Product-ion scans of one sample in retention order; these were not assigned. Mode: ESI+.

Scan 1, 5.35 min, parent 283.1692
<95.092, 17>; <105.075, 21>; <157.106, 20>; <197.112, 17>; <206.119, 29>; <214.117, 18>;
<215.125, 51>; <223.122, 24>; <224.129, 100>; <233.135, 26>

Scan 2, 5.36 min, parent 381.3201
<135.085, 19>; <151.080, 56>; <163.080, 55>; <247.209, 17>; <257.193, 18>; <275.205, 40>;
<292.230, 33>; <346.277, 100>; <363.304, 91>; <364.306, 17>

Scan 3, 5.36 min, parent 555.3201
<85.035, 13>; <119.090, 7>; <122.032, 6>; <130.054, 18>; <144.106, 9>; <164.042, 6>;
<189.168, 11>; <333.210, 19>; <334.213, 6>; <555.312, 100>

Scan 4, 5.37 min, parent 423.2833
<93.076, 33>; <130.070, 89>; <145.106, 36>; <147.121, 35>; <159.122, 45>; <323.242, 39>;
<341.252, 79>; <353.251, 66>; <371.263, 36>; <405.266, 100>

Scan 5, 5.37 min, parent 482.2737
<158.101, 36>; <162.117, 20>; <169.139, 21>; <176.111, 82>; <188.148, 35>; <289.195, 85>;
<290.197, 25>; <317.183, 29>; <335.193, 100>; <353.202, 83>

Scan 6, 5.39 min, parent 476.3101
<85.034, 100>; <105.075, 74>; <145.105, 73>; <149.102, 90>; <157.106, 52>; <159.121, 75>;
<189.131, 48>; <335.194, 62>; <353.203, 54>; <463.235, 53>

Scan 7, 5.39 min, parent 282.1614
<107.091, 11>; <135.121, 11>; <186.086, 13>; <195.090, 14>; <195.109, 14>; <205.111, 28>;
<214.115, 59>; <223.121, 100>; <232.126, 54>; <241.132, 13>

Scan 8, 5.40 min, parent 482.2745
<128.076, 17>; <158.101, 28>; <176.111, 43>; <188.148, 19>; <241.159, 36>; <289.192, 38>;
<317.184, 23>; <335.192, 100>; <336.196, 17>; <353.203, 81>

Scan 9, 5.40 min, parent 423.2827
<147.122, 26>; <159.121, 20>; <161.137, 22>; <353.251, 46>; <355.265, 66>; <371.262, 100>;
<372.265, 18>; <373.277, 55>; <389.272, 19>; <405.264, 18>

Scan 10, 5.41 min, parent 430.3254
<85.034, 100>; <144.106, 24>; <205.200, 21>; <223.210, 19>; <287.225, 68>; <288.229, 15>;
<325.240, 38>; <355.266, 47>; <356.270, 27>; <373.277, 15>

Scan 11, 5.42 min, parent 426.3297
<85.034, 13>; <147.121, 10>; <159.122, 13>; <161.138, 14>; <247.173, 15>; <355.265, 100>;
<356.270, 25>; <373.277, 39>; <374.279, 11>; <411.221, 11>

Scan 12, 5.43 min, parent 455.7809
<85.034, 100>; <121.106, 24>; <133.106, 32>; <135.121, 23>; <144.106, 38>; <145.106, 22>;
<147.122, 26>; <159.121, 27>; <275.204, 71>; <355.268, 30>

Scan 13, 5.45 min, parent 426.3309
<145.106, 5>; <147.121, 6>; <159.121, 6>; <213.168, 7>; <245.157, 5>; <247.173, 6>;
<355.266, 100>; <356.270, 25>; <373.277, 12>; <411.222, 10>

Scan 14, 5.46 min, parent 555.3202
<85.034, 100>; <122.032, 29>; <130.091, 69>; <144.107, 64>; <164.042, 30>; <183.070, 28>;
<189.168, 40>; <274.114, 38>; <333.209, 99>; <334.213, 28>

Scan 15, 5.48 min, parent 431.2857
<85.034, 14>; <147.121, 11>; <287.225, 9>; <355.266, 100>; <356.269, 39>; <357.271, 10>;
<393.211, 10>; <411.223, 36>; <412.226, 10>; <429.233, 42>

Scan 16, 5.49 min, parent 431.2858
<85.034, 14>; <145.106, 9>; <147.121, 10>; <355.266, 100>; <356.270, 38>; <357.273, 9>;
<393.212, 11>; <411.223, 33>; <412.227, 11>; <429.234, 41>

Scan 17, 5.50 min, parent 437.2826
<147.122, 19>; <149.100, 22>; <204.178, 22>; <213.168, 14>; <267.212, 20>; <355.264, 100>;
<356.269, 38>; <407.174, 17>; <409.185, 34>; <427.199, 22>

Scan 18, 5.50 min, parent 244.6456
<97.973, 30>; <105.075, 43>; <107.090, 32>; <159.121, 25>; <170.082, 44>; <203.065, 25>;
<206.119, 44>; <215.124, 30>; <224.129, 100>; <233.133, 31>

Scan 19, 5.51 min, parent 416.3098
<85.034, 100>; <121.106, 19>; <144.107, 30>; <177.168, 41>; <187.152, 18>; <195.178, 32>;
<241.184, 18>; <259.194, 90>; <297.210, 52>; <397.311, 25>

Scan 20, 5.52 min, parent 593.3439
<124.080, 7>; <180.106, 100>; <181.109, 12>; <303.174, 61>; <304.177, 12>; <343.168, 17>;
<344.174, 11>; <345.178, 2>; <468.251, 13>; <469.252, 4>

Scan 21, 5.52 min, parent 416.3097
<85.034, 100>; <121.106, 18>; <144.107, 26>; <145.106, 18>; <159.122, 17>; <177.168, 38>;
<195.179, 22>; <259.194, 58>; <297.208, 35>; <397.311, 35>

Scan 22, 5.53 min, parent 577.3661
<131.074, 2>; <447.297, 2>; <505.336, 100>; <506.339, 28>; <507.342, 4>

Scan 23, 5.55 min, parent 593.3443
<124.080, 6>; <180.106, 100>; <181.110, 12>; <303.174, 52>; <304.177, 11>; <343.168, 14>;
<344.175, 9>; <345.179, 2>; <468.251, 9>; <469.254, 3>

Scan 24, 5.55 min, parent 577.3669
<447.294, 2>; <505.337, 100>; <506.339, 28>; <507.343, 5>

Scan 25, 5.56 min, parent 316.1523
<124.080, 19>; <138.096, 13>; <180.106, 100>; <181.110, 17>; <196.068, 10>; <222.049, 36>;
<224.062, 10>; <240.058, 34>; <242.076, 14>; <258.068, 24>

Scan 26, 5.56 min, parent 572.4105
<103.080, 15>; <117.096, 5>; <131.075, 100>; <132.078, 8>; <175.137, 7>; <180.107, 3>;
<189.116, 10>; <247.159, 4>; <471.279, 3>; <505.337, 66>

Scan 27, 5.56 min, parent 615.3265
<180.106, 11>; <202.088, 50>; <203.091, 8>; <313.155, 100>; <314.159, 19>; <315.171, 18>;
<325.155, 53>; <326.158, 11>; <327.170, 6>; <490.233, 6>

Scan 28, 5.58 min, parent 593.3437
<124.081, 5>; <180.106, 100>; <181.110, 11>; <303.174, 54>; <304.176, 10>; <343.168, 9>;
<344.174, 6>; <345.180, 2>; <468.252, 8>; <470.266, 4>

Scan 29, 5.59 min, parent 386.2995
<81.075, 22>; <85.034, 17>; <95.091, 100>; <109.106, 98>; <123.122, 23>; <144.108, 32>;
<165.168, 60>; <183.178, 69>; <229.112, 21>; <369.245, 22>

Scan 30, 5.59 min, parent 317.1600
<124.081, 15>; <138.096, 9>; <180.106, 100>; <181.110, 13>; <204.038, 10>; <222.047, 25>;
<224.063, 9>; <240.058, 34>; <242.072, 14>; <258.068, 20>

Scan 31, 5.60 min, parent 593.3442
<124.081, 7>; <180.106, 100>; <181.109, 12>; <303.174, 53>; <304.177, 10>; <343.168, 11>;
<344.175, 8>; <345.180, 2>; <468.251, 8>; <469.254, 2>

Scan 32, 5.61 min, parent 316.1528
<124.080, 19>; <138.095, 11>; <180.106, 100>; <181.109, 15>; <196.069, 11>; <204.038, 12>;
<222.047, 25>; <240.059, 34>; <242.074, 12>; <258.068, 20>

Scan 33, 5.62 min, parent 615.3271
<180.106, 8>; <202.088, 47>; <203.091, 6>; <313.155, 100>; <314.158, 21>; <315.170, 14>;
<325.155, 50>; <326.159, 11>; <327.169, 6>; <490.235, 7>

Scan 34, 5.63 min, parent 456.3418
<85.034, 100>; <121.106, 32>; <135.122, 32>; <144.106, 28>; <149.137, 16>; <259.209, 14>;
<277.219, 68>; <278.223, 17>; <361.241, 19>; <379.250, 24>

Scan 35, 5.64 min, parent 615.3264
<146.062, 6>; <180.106, 14>; <202.087, 56>; <203.091, 7>; <313.155, 100>; <314.159, 20>;
<315.171, 22>; <325.155, 48>; <326.158, 10>; <327.172, 7>

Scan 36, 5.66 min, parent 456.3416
<85.034, 100>; <121.106, 34>; <135.122, 32>; <144.106, 30>; <149.101, 15>; <149.137, 15>;
<259.209, 15>; <277.220, 68>; <361.241, 15>; <379.251, 22>

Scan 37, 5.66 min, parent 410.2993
<95.090, 29>; <109.106, 71>; <119.090, 57>; <121.105, 30>; <133.106, 59>; <144.108, 41>;
<147.121, 32>; <163.152, 39>; <189.168, 100>; <207.179, 33>

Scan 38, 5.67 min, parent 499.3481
<149.102, 12>; <209.123, 16>; <313.217, 9>; <333.242, 44>; <334.249, 8>; <413.263, 9>;
<479.280, 11>; <481.329, 18>; <496.352, 18>; <497.324, 100>

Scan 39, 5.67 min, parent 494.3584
<85.034, 52>; <123.049, 100>; <149.100, 67>; <189.132, 37>; <305.250, 27>; <333.245, 100>;
<334.249, 24>; <435.279, 16>; <491.330, 16>; <492.336, 25>

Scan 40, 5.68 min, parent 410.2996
<93.076, 34>; <95.091, 29>; <109.107, 71>; <119.090, 66>; <133.106, 58>; <144.108, 52>;
<147.122, 35>; <163.153, 27>; <189.168, 100>; <207.179, 27>

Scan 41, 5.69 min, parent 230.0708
<130.034, 17>; <156.085, 8>; <158.065, 39>; <169.057, 43>; <174.042, 28>; <202.036, 94>;
<202.075, 8>; <203.040, 8>; <215.045, 9>; <230.067, 100>

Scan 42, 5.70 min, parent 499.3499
<151.081, 11>; <187.041, 11>; <209.118, 15>; <315.238, 10>; <333.243, 96>; <334.248, 19>;
<479.282, 12>; <496.356, 11>; <497.292, 87>; <497.324, 100>

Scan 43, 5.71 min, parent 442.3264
<85.034, 100>; <121.106, 45>; <133.106, 26>; <135.122, 30>; <137.100, 33>; <144.107, 42>;
<147.122, 33>; <149.101, 32>; <249.189, 97>; <351.219, 30>

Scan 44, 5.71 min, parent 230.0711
<130.034, 18>; <156.085, 10>; <158.065, 40>; <169.056, 37>; <170.063, 11>; <174.041, 20>;
<196.075, 7>; <202.037, 100>; <202.073, 9>; <215.045, 9>

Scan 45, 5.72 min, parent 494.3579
<85.034, 42>; <123.049, 73>; <144.106, 15>; <149.101, 5>; <163.081, 6>; <305.250, 20>;
<333.245, 100>; <334.249, 27>; <435.276, 19>; <436.280, 7>

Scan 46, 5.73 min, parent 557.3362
<85.034, 68>; <130.091, 24>; <144.107, 31>; <164.043, 24>; <274.114, 21>; <335.224, 100>;
<336.226, 26>; <365.323, 32>; <449.258, 24>; <467.271, 26>

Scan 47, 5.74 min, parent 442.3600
<85.034, 68>; <95.091, 6>; <121.106, 10>; <133.106, 6>; <135.121, 7>; <137.101, 6>;
<144.107, 17>; <147.121, 6>; <249.189, 18>; <442.354, 100>

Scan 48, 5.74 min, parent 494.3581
<85.034, 47>; <123.049, 76>; <124.053, 6>; <144.107, 14>; <163.080, 6>; <305.251, 19>;
<333.245, 100>; <334.248, 24>; <435.276, 21>; <436.281, 8>

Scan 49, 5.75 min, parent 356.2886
<85.034, 100>; <107.091, 7>; <119.090, 5>; <133.106, 6>; <135.121, 6>; <144.107, 11>;
<147.121, 7>; <149.138, 5>; <161.138, 6>; <297.208, 16>

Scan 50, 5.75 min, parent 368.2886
<85.034, 100>; <95.090, 22>; <107.091, 25>; <119.091, 24>; <133.105, 17>; <144.108, 25>;
<147.122, 22>; <161.134, 16>; <189.169, 17>; <261.188, 16>

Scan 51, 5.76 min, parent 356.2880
<85.034, 100>; <107.091, 9>; <109.106, 9>; <121.106, 11>; <133.105, 10>; <135.121, 11>;
<144.106, 19>; <147.123, 9>; <161.137, 9>; <297.209, 13>

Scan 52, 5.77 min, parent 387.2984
<133.105, 28>; <145.106, 29>; <147.121, 35>; <159.121, 56>; <161.138, 37>; <199.152, 26>;
<213.168, 32>; <254.208, 24>; <369.281, 100>; <370.283, 24>

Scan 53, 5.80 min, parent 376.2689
<208.147, 16>; <209.133, 55>; <218.132, 22>; <275.179, 30>; <292.205, 100>; <293.190, 52>;
<294.193, 10>; <302.190, 97>; <303.194, 18>; <357.281, 10>

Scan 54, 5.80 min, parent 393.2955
<209.132, 4>; <275.178, 2>; <292.205, 9>; <293.190, 7>; <302.190, 11>; <303.191, 2>;
<358.250, 2>; <376.262, 100>; <377.265, 25>; <378.267, 2>

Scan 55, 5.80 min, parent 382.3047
<69.075, 12>; <85.034, 100>; <109.106, 47>; <121.106, 10>; <123.121, 28>; <144.106, 36>;
<147.122, 13>; <153.131, 16>; <203.185, 10>; <255.163, 23>

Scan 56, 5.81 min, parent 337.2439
<81.076, 36>; <124.117, 21>; <136.057, 20>; <165.024, 32>; <180.109, 27>; <187.154, 16>;
<199.150, 16>; <282.033, 24>; <321.260, 29>; <335.223, 100>

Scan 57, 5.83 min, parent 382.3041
<69.076, 12>; <85.034, 100>; <95.091, 11>; <109.106, 35>; <123.122, 30>; <144.107, 40>;
<147.123, 11>; <151.079, 10>; <153.132, 13>; <255.164, 19>

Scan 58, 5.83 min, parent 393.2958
<209.133, 5>; <292.206, 9>; <293.192, 6>; <302.189, 10>; <303.193, 2>; <355.266, 3>;
<358.253, 2>; <376.263, 100>; <377.266, 24>; <378.268, 3>

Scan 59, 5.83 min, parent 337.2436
<105.075, 21>; <109.107, 19>; <121.106, 20>; <133.107, 23>; <135.123, 20>; <136.058, 27>;
<147.119, 34>; <282.030, 19>; <321.258, 19>; <335.222, 100>

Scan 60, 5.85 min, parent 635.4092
<131.075, 4>; <563.378, 100>; <564.381, 31>; <565.386, 6>

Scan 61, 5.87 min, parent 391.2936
<145.106, 58>; <149.137, 22>; <199.152, 22>; <201.168, 19>; <215.183, 21>; <309.261, 100>;
<310.264, 25>; <337.256, 23>; <355.266, 57>; <376.262, 22>

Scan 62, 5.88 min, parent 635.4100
<563.378, 100>; <564.382, 34>; <565.384, 5>

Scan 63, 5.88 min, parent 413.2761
<121.105, 46>; <135.121, 57>; <145.106, 41>; <147.121, 85>; <161.137, 73>; <355.265, 46>;
<357.281, 100>; <392.753, 60>; <401.756, 49>; <411.221, 43>

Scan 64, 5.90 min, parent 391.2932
<145.106, 57>; <147.121, 19>; <149.137, 24>; <199.152, 26>; <213.168, 18>; <215.183, 22>;
<309.261, 100>; <310.264, 25>; <337.256, 25>; <355.267, 56>

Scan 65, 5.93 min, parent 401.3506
<109.107, 39>; <121.106, 36>; <135.122, 57>; <147.122, 67>; <149.137, 46>; <161.137, 57>;
<175.153, 36>; <201.168, 36>; <215.183, 44>; <383.333, 100>

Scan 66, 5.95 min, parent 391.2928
<145.106, 75>; <147.121, 65>; <149.137, 29>; <199.153, 40>; <213.167, 34>; <215.183, 30>;
<309.261, 100>; <310.264, 27>; <325.256, 42>; <355.266, 56>

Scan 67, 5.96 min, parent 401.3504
<109.106, 41>; <121.107, 58>; <133.107, 47>; <135.121, 57>; <147.122, 84>; <161.137, 58>;
<163.152, 39>; <201.168, 44>; <215.184, 52>; <383.333, 100>

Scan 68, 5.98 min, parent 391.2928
<145.106, 82>; <147.121, 68>; <159.120, 33>; <161.137, 31>; <199.152, 36>; <213.168, 37>;
<215.184, 36>; <309.261, 100>; <325.256, 46>; <355.264, 64>

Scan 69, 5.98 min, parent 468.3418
<85.034, 100>; <133.105, 37>; <135.122, 34>; <144.106, 27>; <147.122, 29>; <159.123, 50>;
<184.078, 43>; <257.193, 28>; <275.204, 63>; <359.227, 29>

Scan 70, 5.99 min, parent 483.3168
<107.091, 27>; <149.101, 83>; <189.130, 28>; <209.120, 43>; <253.202, 30>; <333.245, 31>;
<409.349, 100>; <410.350, 25>; <427.359, 28>; <481.294, 51>

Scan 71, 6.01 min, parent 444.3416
<85.034, 100>; <135.121, 14>; <144.107, 24>; <151.079, 18>; <191.111, 20>; <205.199, 21>;
<223.210, 23>; <287.225, 59>; <325.240, 30>; <353.234, 15>

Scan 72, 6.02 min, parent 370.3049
<85.034, 100>; <105.074, 20>; <107.091, 25>; <145.107, 24>; <147.121, 31>; <159.122, 33>;
<213.167, 22>; <268.267, 27>; <311.227, 23>; <355.266, 72>

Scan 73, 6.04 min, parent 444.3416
<85.034, 100>; <135.122, 12>; <144.107, 25>; <151.080, 13>; <191.111, 15>; <205.199, 16>;
<223.210, 24>; <287.225, 56>; <325.241, 29>; <353.237, 17>

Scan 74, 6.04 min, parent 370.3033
<85.034, 100>; <135.122, 13>; <144.107, 23>; <145.107, 15>; <147.122, 22>; <159.122, 18>;
<268.267, 17>; <311.226, 22>; <355.267, 36>; <368.252, 13>

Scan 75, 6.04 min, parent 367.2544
<85.034, 100>; <109.106, 19>; <119.090, 15>; <135.121, 22>; <144.108, 14>; <159.120, 13>;
<282.030, 34>; <311.226, 20>; <350.304, 36>; <355.262, 13>

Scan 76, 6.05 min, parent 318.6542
<145.106, 16>; <202.022, 19>; <210.048, 16>; <220.031, 17>; <228.058, 24>; <238.042, 31>;
<256.054, 21>; <264.021, 46>; <282.031, 100>; <300.042, 18>

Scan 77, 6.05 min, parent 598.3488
<146.064, 25>; <162.059, 100>; <163.063, 11>; <190.054, 57>; <208.064, 95>; <209.067, 9>;
<297.126, 39>; <311.143, 33>; <355.266, 75>; <356.271, 21>

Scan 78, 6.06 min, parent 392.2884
<85.034, 100>; <91.060, 16>; <95.091, 16>; <119.091, 22>; <133.105, 15>; <145.105, 19>;
<183.071, 16>; <309.260, 21>; <333.208, 15>; <355.269, 20>

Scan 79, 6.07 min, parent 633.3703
<85.034, 77>; <122.031, 40>; <130.092, 97>; <131.090, 41>; <144.106, 100>; <164.042, 55>;
<274.114, 58>; <411.255, 69>; <456.311, 39>; <563.376, 93>

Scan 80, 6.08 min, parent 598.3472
<146.064, 26>; <162.059, 100>; <190.054, 59>; <208.065, 93>; <209.068, 13>; <297.126, 38>;
<311.142, 41>; <355.267, 78>; <356.268, 23>; <462.273, 13>

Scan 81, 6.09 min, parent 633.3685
<85.034, 100>; <122.032, 38>; <130.091, 89>; <131.092, 33>; <144.106, 92>; <164.041, 32>;
<274.113, 43>; <411.254, 45>; <472.342, 31>; <563.379, 56>

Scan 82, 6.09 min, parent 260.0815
<175.049, 5>; <200.076, 6>; <203.044, 25>; <216.051, 19>; <217.058, 4>; <228.052, 7>;
<230.031, 12>; <245.054, 100>; <246.057, 10>; <247.054, 4>

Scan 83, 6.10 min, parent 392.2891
<85.035, 100>; <91.060, 13>; <119.088, 15>; <135.085, 17>; <145.106, 21>; <147.120, 16>;
<175.115, 34>; <309.257, 16>; <333.208, 16>; <355.268, 17>

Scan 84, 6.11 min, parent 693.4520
<131.075, 6>; <367.251, 6>; <621.420, 100>; <622.423, 32>; <623.427, 6>

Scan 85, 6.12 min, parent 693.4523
<131.076, 7>; <621.420, 100>; <622.422, 31>; <623.428, 5>

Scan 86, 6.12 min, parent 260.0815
<175.048, 7>; <200.073, 7>; <203.043, 21>; <216.052, 15>; <217.056, 4>; <228.050, 4>;
<230.031, 11>; <245.054, 100>; <246.058, 9>; <247.054, 5>

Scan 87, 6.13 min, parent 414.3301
<95.091, 92>; <109.106, 100>; <121.107, 48>; <123.121, 76>; <133.106, 53>; <159.122, 63>;
<161.136, 47>; <193.200, 60>; <211.209, 57>; <395.299, 94>

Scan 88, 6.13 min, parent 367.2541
<85.033, 100>; <107.091, 49>; <119.091, 62>; <133.108, 53>; <147.123, 38>; <157.107, 48>;
<213.172, 59>; <350.309, 88>; <351.311, 41>; <365.235, 67>

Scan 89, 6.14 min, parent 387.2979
<107.090, 24>; <119.091, 25>; <145.105, 29>; <147.121, 25>; <159.121, 28>; <161.137, 20>;
<185.137, 20>; <213.168, 24>; <369.281, 100>; <370.284, 22>

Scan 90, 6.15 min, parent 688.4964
<103.080, 17>; <117.095, 15>; <131.075, 100>; <132.079, 6>; <175.138, 9>; <189.117, 14>;
<233.176, 5>; <247.159, 6>; <357.280, 5>; <621.420, 41>

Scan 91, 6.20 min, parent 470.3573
<85.034, 86>; <121.106, 39>; <135.122, 39>; <144.106, 34>; <147.121, 17>; <259.209, 19>;
<277.220, 100>; <278.223, 25>; <361.240, 23>; <379.250, 35>

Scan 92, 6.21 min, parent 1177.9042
<339.271, 5>; <357.282, 100>; <358.285, 27>; <359.288, 3>; <375.292, 19>; <376.295, 5>;
<767.583, 3>; <785.593, 15>; <786.597, 8>; <787.601, 2>

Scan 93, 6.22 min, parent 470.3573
<85.034, 100>; <121.106, 32>; <135.122, 38>; <144.106, 32>; <147.121, 18>; <259.209, 19>;
<277.220, 87>; <278.222, 17>; <361.241, 22>; <379.250, 26>

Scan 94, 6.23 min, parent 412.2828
<135.121, 14>; <147.121, 13>; <149.137, 15>; <161.138, 15>; <175.153, 12>; <221.157, 12>;
<247.172, 13>; <275.203, 12>; <357.282, 100>; <358.285, 21>

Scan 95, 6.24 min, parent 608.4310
<215.184, 4>; <339.270, 4>; <357.282, 100>; <358.285, 24>; <431.248, 12>; <447.243, 11>;
<449.259, 34>; <450.263, 10>; <467.269, 18>; <468.273, 5>

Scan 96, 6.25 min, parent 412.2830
<133.105, 15>; <135.121, 15>; <147.122, 14>; <149.137, 11>; <161.136, 15>; <221.158, 13>;
<247.172, 13>; <275.203, 12>; <357.282, 100>; <358.286, 22>

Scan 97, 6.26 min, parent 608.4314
<165.095, 17>; <215.183, 5>; <357.281, 100>; <358.286, 29>; <431.249, 16>; <447.244, 15>;
<449.260, 45>; <450.264, 12>; <467.270, 21>; <468.273, 5>

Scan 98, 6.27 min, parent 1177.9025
<339.271, 5>; <357.282, 100>; <358.285, 25>; <359.288, 4>; <375.292, 17>; <376.296, 5>;
<393.302, 2>; <767.584, 2>; <785.593, 11>; <786.597, 6>

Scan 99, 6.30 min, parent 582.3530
<146.065, 100>; <147.067, 10>; <174.059, 61>; <175.062, 7>; <192.069, 84>; <193.073, 11>;
<245.157, 5>; <247.173, 3>; <355.266, 66>; <356.270, 18>

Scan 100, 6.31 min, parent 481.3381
<149.100, 18>; <184.076, 35>; <306.281, 100>; <307.286, 47>; <397.272, 36>; <398.279, 9>;
<437.270, 11>; <450.260, 9>; <463.321, 8>; <479.280, 13>

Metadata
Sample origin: Mus musculus
Mass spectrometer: impact
This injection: health: Chagas disease (infected); latitude and longitude as deposited: 32.84 N, 117.26 W; infection phase: post; extract: 50% methanol; treatment: Trypanosoma cruzi infection (CL+Luc); material: feces; method: LC-MS C18 positive ESI, maXis Impact; time: day 35 post-infection
